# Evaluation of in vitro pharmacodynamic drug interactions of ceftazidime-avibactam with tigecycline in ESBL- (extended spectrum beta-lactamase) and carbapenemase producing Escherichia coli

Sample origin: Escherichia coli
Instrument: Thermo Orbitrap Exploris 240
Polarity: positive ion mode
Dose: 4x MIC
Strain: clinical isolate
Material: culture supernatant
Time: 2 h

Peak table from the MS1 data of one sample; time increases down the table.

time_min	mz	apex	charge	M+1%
9.41	439.1937	6.0e5	-	-
9.42	386.2033	1.6e6	1	16
9.42	249.0981	1.4e6	-	-
9.42	408.1854	7.0e5	-	-
9.44	303.1450	9.0e5	-	-
9.44	188.0351	8.7e5	-	-
9.44	74.0235	8.3e5	-	-
9.45	393.2495	3.2e6	1	26
9.45	265.1294	2.1e6	1	15
9.45	467.2611	1.2e6	1	26
9.45	287.1480	1.1e6	-	-
9.45	149.0266	1.0e6	-	-
9.45	487.2032	9.6e5	1	18
9.45	75.0262	7.3e5	-	-
9.47	456.3179	8.9e5	-	-
9.48	70.0650	7.5e6	-	-
9.48	86.0963	6.5e6	-	-
9.48	72.0807	4.5e6	-	-
9.48	198.1236	8.1e5	-	-
9.48	476.2826	6.4e5	1	36
9.50	279.1450	5.5e6	1	14
9.50	345.1768	2.8e6	1	16
9.50	304.1502	1.6e6	1	13
9.50	487.2397	8.8e5	1	24
9.50	585.2874	6.2e5	-	-
9.51	431.2137	1.5e6	-	-
9.51	269.1108	7.1e5	-	-
9.53	440.2251	1.6e6	1	23
9.53	183.1128	9.6e5	-	-
9.53	222.0761	8.7e5	-	-
9.53	368.1928	8.5e5	1	20
9.54	118.0862	7.9e6	-	-
9.54	261.0903	4.6e6	1	10
9.56	315.1774	7.2e5	1	17
9.56	365.1055	7.1e5	-	-
9.58	449.2142	3.5e6	1	21
9.58	558.2878	2.9e6	1	24
9.58	189.1233	2.5e6	-	-
9.58	475.2396	2.1e6	-	-
9.58	459.2449	9.4e5	1	15
9.58	495.2560	8.8e5	1	25
9.58	642.3085	8.4e5	1	30
9.58	104.0528	6.8e5	-	-
9.58	262.1397	6.4e5	1	30
9.59	244.1291	4.9e6	1	13
9.59	465.2012	3.6e6	1	21
9.59	180.0866	2.4e6	1	7
9.59	373.2557	2.2e6	1	21
9.59	302.1821	2.1e6	1	13
9.59	362.1921	1.4e6	1	17
9.59	301.0827	1.2e6	1	15
9.61	90.0549	7.1e6	-	-
9.61	276.1552	6.2e5	-	-
9.62	86.0963	6.8e6	-	-
9.62	736.3616	2.6e6	1	41
9.62	506.2970	1.1e6	1	27
9.62	543.2769	8.8e5	-	-
9.62	390.1871	7.5e5	-	-
9.62	721.3141	6.6e5	1	42
9.62	354.0787	6.3e5	-	-
9.64	303.1298	8.2e5	-	-
9.64	253.0931	6.3e5	-	-
9.65	118.0862	7.6e6	-	-
9.65	193.1315	3.0e6	-	-
9.65	265.0853	1.4e6	-	-
9.65	293.1131	6.8e5	-	-
9.65	104.0528	6.4e5	-	-
9.65	442.2407	6.2e5	-	-
9.67	166.0862	7.8e6	-	-
9.67	488.2348	1.1e6	-	-
9.67	656.3242	8.5e5	1	30
9.67	403.2187	7.2e5	-	-
9.67	380.1485	6.3e5	-	-
9.68	239.1026	3.0e6	1	14
9.68	536.2380	7.3e5	-	-
9.70	90.0549	6.4e6	-	-
9.70	205.1182	4.2e6	1	10
9.70	355.1975	2.2e6	-	-
9.70	289.1505	7.6e5	-	-
9.72	86.0963	6.7e6	-	-
9.72	318.1658	3.1e6	-	-
9.72	244.1656	2.0e6	1	16
9.72	416.2140	1.2e6	1	19
9.72	241.1183	1.1e6	1	15
9.72	501.3140	9.3e5	1	26
9.72	227.1390	8.6e5	-	-
9.72	416.2866	6.1e5	-	-
9.73	104.0705	5.7e6	-	-
9.73	575.3029	7.8e5	1	32
9.75	340.1873	2.0e6	1	22
9.75	203.1139	1.9e6	-	-
9.75	259.1418	9.8e5	-	-
9.75	384.1765	6.2e5	-	-
9.75	155.0927	6.0e5	-	-
9.76	86.0963	7.0e6	-	-
9.76	74.0599	2.6e6	-	-
9.76	120.0807	1.9e6	-	-
9.76	387.2637	1.5e6	-	-
9.76	560.3033	6.6e5	-	-
9.76	605.3132	6.0e5	-	-
9.78	133.1051	1.3e6	-	-
9.79	357.1881	2.8e6	1	20
9.79	328.1979	2.3e6	-	-
9.79	553.8010	2.2e6	2	50
9.79	331.1725	1.8e6	-	-
9.79	243.1452	1.5e6	-	-
9.79	206.1023	1.4e6	-	-
9.79	311.1349	1.1e6	-	-
9.79	192.0866	9.5e5	-	-
9.79	301.1506	8.9e5	-	-
9.79	269.1509	8.5e5	-	-
9.79	430.1932	7.2e5	-	-
9.81	173.0920	5.0e6	-	-
9.81	511.2509	4.0e6	1	23
9.81	288.2029	3.4e6	1	13
9.81	427.1822	1.1e6	1	19
9.81	327.1663	6.3e5	-	-
9.81	604.2818	6.2e5	-	-
9.82	287.1713	4.7e6	1	14
9.82	203.1026	2.9e6	1	10
9.82	246.1449	2.8e6	1	11
9.82	303.1662	2.2e6	1	17
9.82	536.3189	1.5e6	1	23
9.82	274.1398	1.1e6	1	25
9.82	193.6301	9.7e5	-	-
9.82	217.1183	6.2e5	-	-
9.82	412.2190	6.1e5	-	-
9.84	304.1502	1.7e6	1	17
9.84	626.3136	1.3e6	1	40
9.84	598.3190	1.0e6	1	35
9.85	90.0549	6.6e6	-	-
9.85	465.2012	2.8e6	1	25
9.85	616.2931	2.1e6	1	28
9.87	129.0658	7.5e5	-	-
9.87	617.3613	6.7e5	1	36
9.89	186.1237	5.5e6	-	-
9.89	265.0853	4.9e6	1	11
9.89	261.1445	1.2e6	-	-
9.89	473.1878	1.0e6	1	14
9.89	275.1237	1.0e6	-	-
9.89	410.1921	9.1e5	-	-
9.89	459.2449	7.2e5	-	-
9.90	161.0920	4.8e6	1	7
9.90	298.1872	2.9e6	1	14
9.90	274.1761	1.7e6	1	14
9.90	287.1481	1.6e6	-	-
9.90	175.1077	1.4e6	-	-
9.90	370.1585	1.2e6	1	16
9.90	287.1350	7.6e5	-	-
9.90	201.1234	6.3e5	-	-
9.90	478.1932	6.2e5	-	-
9.92	376.1714	3.4e6	1	18
9.92	74.0599	2.4e6	-	-
9.93	233.1132	5.0e6	1	11
9.93	468.2088	2.3e6	1	19
9.93	437.2506	1.3e6	1	27
9.93	286.1407	9.2e5	-	-
9.93	274.1873	6.7e5	-	-
9.95	390.1871	3.1e6	1	16
9.95	483.2560	2.0e6	1	19
9.95	269.1513	1.1e6	-	-
9.96	423.2601	5.5e6	1	26
9.96	186.1237	5.4e6	2	17
9.96	408.1765	2.1e6	1	23
9.96	170.0924	2.1e6	-	-
9.96	291.1426	1.9e6	-	-
9.96	269.1680	1.4e6	-	-
9.96	488.3076	7.8e5	1	27
9.96	269.1731	7.6e5	-	-
9.98	269.1701	1.3e6	-	-
10.01	118.0862	8.0e6	-	-
10.01	90.0549	6.7e6	-	-
10.01	150.0582	5.0e6	-	-
10.01	74.0599	2.0e6	-	-
10.01	594.2980	6.6e5	-	-
10.03	76.0392	2.2e6	-	-
10.03	170.0923	2.2e6	1	10
10.03	284.1715	1.5e6	1	16
10.04	269.1106	2.5e6	1	11
10.04	258.1562	1.0e6	1	10
10.04	285.0844	6.2e5	-	-
10.06	493.2502	5.7e6	1	23
10.06	148.0604	2.5e6	-	-
10.06	248.1260	1.5e6	-	-
10.06	72.0794	1.3e6	-	-
10.06	229.1182	1.0e6	-	-
10.06	515.2324	7.0e5	-	-
10.07	72.0807	5.4e6	-	-
10.07	446.2971	2.8e6	1	19
10.07	580.2818	1.2e6	1	22
10.07	533.2327	6.2e5	-	-
10.09	334.1607	4.4e6	1	16
10.09	269.1133	3.7e6	1	17
10.09	537.2186	1.7e6	1	28
10.09	313.0794	9.7e5	1	17
10.09	244.1657	6.8e5	-	-
10.09	356.1427	6.5e5	-	-
10.09	473.2242	6.3e5	1	31
10.10	104.0705	4.7e6	-	-
10.10	475.2397	2.7e6	1	24
10.10	190.1186	2.4e6	1	14
10.10	414.2094	1.0e6	1	25
10.10	624.2980	6.4e5	1	31
10.12	458.2971	8.2e5	1	17
10.12	304.1501	7.9e5	-	-
10.12	133.0607	7.6e5	-	-
10.15	179.1284	2.0e6	2	20
10.15	106.0498	1.9e6	-	-
10.15	751.3724	1.4e6	1	34
10.15	388.1350	1.0e6	-	-
10.16	90.0549	5.4e6	-	-
10.16	398.1688	7.8e5	1	22
10.18	150.0582	4.8e6	-	-
10.18	191.1026	3.2e6	1	8
10.18	587.2602	1.7e6	1	23
10.18	358.2466	6.2e5	-	-
10.20	561.7985	9.8e5	2	83
10.20	60.0443	7.6e5	-	-
10.20	410.1558	7.5e5	1	31
10.20	110.0569	7.0e5	-	-
10.21	74.0599	1.9e6	-	-
10.21	216.0866	9.0e5	-	-
10.23	568.2722	4.5e6	1	24
10.23	270.1811	4.4e6	1	12
10.23	345.2495	2.3e6	1	15
10.23	291.1426	2.3e6	1	12
10.23	457.2403	2.0e6	1	19
10.23	354.2135	7.6e5	-	-
10.23	590.2539	6.7e5	1	19
10.24	346.0547	1.1e6	-	-
10.26	118.0862	7.1e6	-	-
10.26	390.1870	2.5e6	1	21
10.26	484.2035	6.4e5	-	-
10.27	329.1819	6.7e5	-	-
10.27	110.0712	6.0e5	-	-
10.29	272.1352	4.5e6	1	12
10.29	251.1502	3.0e6	1	15
10.29	156.0768	2.7e6	1	9
10.29	331.1610	7.6e5	-	-
10.29	600.2176	6.3e5	-	-
10.30	270.1579	3.7e6	1	11
10.30	412.1844	1.2e6	1	12
10.30	537.2665	9.6e5	1	28
10.30	568.2603	8.7e5	1	25
10.30	513.2667	7.4e5	-	-
10.30	67.2906	6.4e5	-	-
10.32	72.0807	4.1e6	-	-
10.32	555.2293	1.8e6	1	26
10.32	516.3138	1.7e6	1	24
10.32	70.0638	1.5e6	-	-
10.32	335.1640	1.4e6	1	9
10.32	403.2186	7.4e5	-	-
10.32	61.2787	6.2e5	-	-
10.33	515.2822	1.6e6	1	34
10.33	591.2979	1.1e6	1	39
10.35	70.0650	5.8e6	-	-
10.35	502.2505	4.0e6	1	20
10.35	489.2190	2.6e6	1	26
10.35	578.2664	2.1e6	1	33
10.35	245.1212	2.0e6	-	-
10.35	246.1102	1.9e6	-	-
10.35	112.0869	6.8e5	-	-
10.37	120.0655	5.1e6	-	-
10.37	267.0952	1.5e6	-	-
10.37	755.3559	1.3e6	1	28
10.37	343.1724	6.2e5	-	-
10.37	356.1428	6.0e5	-	-
10.38	460.3129	6.7e6	1	25
10.38	536.3077	8.7e5	-	-
10.38	420.1853	6.5e5	-	-
10.40	475.2399	1.4e6	1	23
10.40	604.2820	1.0e6	1	32
10.40	526.3429	7.9e5	1	18
10.41	227.6549	1.6e6	2	21
10.41	199.0825	8.8e5	-	-
10.43	276.1076	3.2e6	1	13
10.43	256.1656	2.6e6	1	13
10.43	318.1659	1.0e6	-	-
10.43	361.1717	7.7e5	-	-
10.43	474.2192	7.2e5	-	-
10.43	428.2107	6.7e5	2	52
10.44	586.2827	3.1e6	1	30
10.44	525.3392	2.3e6	-	-
10.44	323.1843	1.6e6	-	-
10.44	258.1561	1.3e6	1	10
10.44	428.2868	1.0e6	-	-
10.44	290.1234	7.4e5	-	-
10.44	411.2351	7.4e5	2	38
10.44	517.2866	7.1e5	-	-
10.44	695.3461	6.1e5	1	33
10.46	118.0862	7.6e6	-	-
10.46	168.0767	5.8e6	1	7
10.46	244.1292	4.5e6	1	12
10.46	372.1877	1.1e6	-	-
10.46	460.2336	7.4e5	1	31
10.46	562.2998	6.4e5	-	-
10.46	322.1976	6.2e5	-	-
10.47	506.2244	6.9e5	1	29
10.49	384.1878	3.7e6	1	14
10.49	229.1295	2.1e6	1	10
10.49	485.2352	6.9e5	-	-
10.49	430.1932	6.6e5	-	-
10.51	227.1027	2.7e6	1	11
10.51	467.2612	1.7e6	1	24
10.51	244.1656	1.0e6	-	-
10.51	387.1987	6.3e5	-	-
10.52	230.1499	1.2e6	1	12
10.54	90.0549	5.7e6	-	-
10.54	72.0807	4.2e6	-	-
10.54	311.1238	2.4e6	1	16
10.54	293.1132	1.5e6	1	14
10.54	581.8140	1.1e6	1	27
10.54	230.1135	9.7e5	-	-
10.55	120.0655	5.5e6	-	-
10.55	221.1132	3.7e6	1	9
10.55	147.0764	3.5e6	1	6
10.55	186.1237	1.9e6	2	24
10.55	520.2765	9.9e5	1	30
10.55	275.1350	7.7e5	-	-
10.55	556.2725	7.5e5	-	-
10.55	458.2973	6.9e5	1	31
10.58	120.0807	1.8e6	-	-
10.58	359.2652	7.2e5	1	23
10.58	511.3236	6.9e5	1	30
10.58	582.3156	6.8e5	2	43
10.60	166.0862	7.9e6	-	-
10.60	562.2714	9.4e5	1	26
10.61	414.1983	8.6e5	1	28
10.64	120.0653	5.0e6	-	-
10.64	345.2243	1.6e6	1	17
10.66	612.2984	7.1e5	1	31
10.66	495.2671	6.5e5	1	30
10.67	120.0806	1.4e6	-	-
10.67	290.2076	1.1e6	1	22
10.69	288.1945	1.6e6	-	-
10.69	70.0639	1.4e6	-	-
10.69	310.1846	7.9e5	-	-
10.71	288.2111	2.4e6	-	-
10.71	288.1890	7.2e5	-	-
10.71	609.3826	6.5e5	1	31
10.72	86.0963	6.5e6	-	-
10.72	323.1841	1.6e6	-	-
10.72	575.3982	1.1e6	1	31
10.72	322.1763	6.5e5	-	-
10.72	72.0512	6.3e5	-	-
10.74	289.2001	5.0e6	1	9
10.74	189.0869	1.7e6	1	10
10.74	272.1352	1.1e6	1	13
10.74	362.1557	1.0e6	1	23
10.74	116.0692	6.1e5	-	-
10.75	176.1029	5.0e6	1	7
10.75	159.0763	4.3e6	1	6
10.75	203.1502	2.2e6	1	12
10.75	237.0903	1.6e6	-	-
10.75	376.1713	7.2e5	-	-
10.77	120.0807	1.9e6	-	-
10.77	115.0865	8.4e5	-	-
10.78	90.0549	5.4e6	-	-
10.78	133.0317	1.3e6	-	-
10.80	86.0963	6.7e6	-	-
10.80	84.0807	7.8e5	-	-
10.81	150.0582	4.7e6	-	-
10.81	603.3342	3.0e6	1	30
10.83	72.0807	5.0e6	-	-
10.83	274.1874	4.2e6	1	11
10.83	428.2615	1.9e6	1	19
10.83	372.2370	1.2e6	-	-
10.83	260.2042	1.0e6	-	-
10.83	467.2610	9.8e5	-	-
10.84	330.1771	2.5e6	1	11
10.84	389.1191	7.1e5	-	-
10.84	744.3513	7.0e5	1	39
10.86	403.2299	1.5e6	1	24
10.86	414.1982	1.4e6	1	20
10.86	562.2713	7.0e5	-	-
10.86	290.1347	6.1e5	-	-
10.88	457.2403	4.9e6	1	25
10.88	346.1833	1.9e6	-	-
10.88	359.2401	1.1e6	-	-
10.88	289.1128	7.1e5	-	-
10.89	556.3197	1.1e6	1	31
10.91	267.1009	3.7e6	1	14
10.91	343.1723	2.5e6	1	11
10.91	148.0552	2.1e6	-	-
10.91	297.1079	1.2e6	-	-
10.91	148.0845	1.0e6	-	-
10.91	148.0519	6.2e5	-	-
10.92	131.0531	5.5e6	1	13
10.94	345.2243	8.2e6	1	16
10.94	218.1247	4.0e6	1	9
10.94	149.0573	1.9e6	-	-
10.94	290.2093	1.4e6	-	-
10.94	228.4188	6.7e5	-	-
10.95	153.0771	1.7e6	-	-
10.95	451.2661	8.3e5	-	-
10.97	148.0634	4.6e6	-	-
10.97	131.0337	1.8e6	-	-
10.97	476.2825	1.6e6	1	32
10.97	148.0850	1.5e6	-	-
10.97	148.0353	1.4e6	-	-
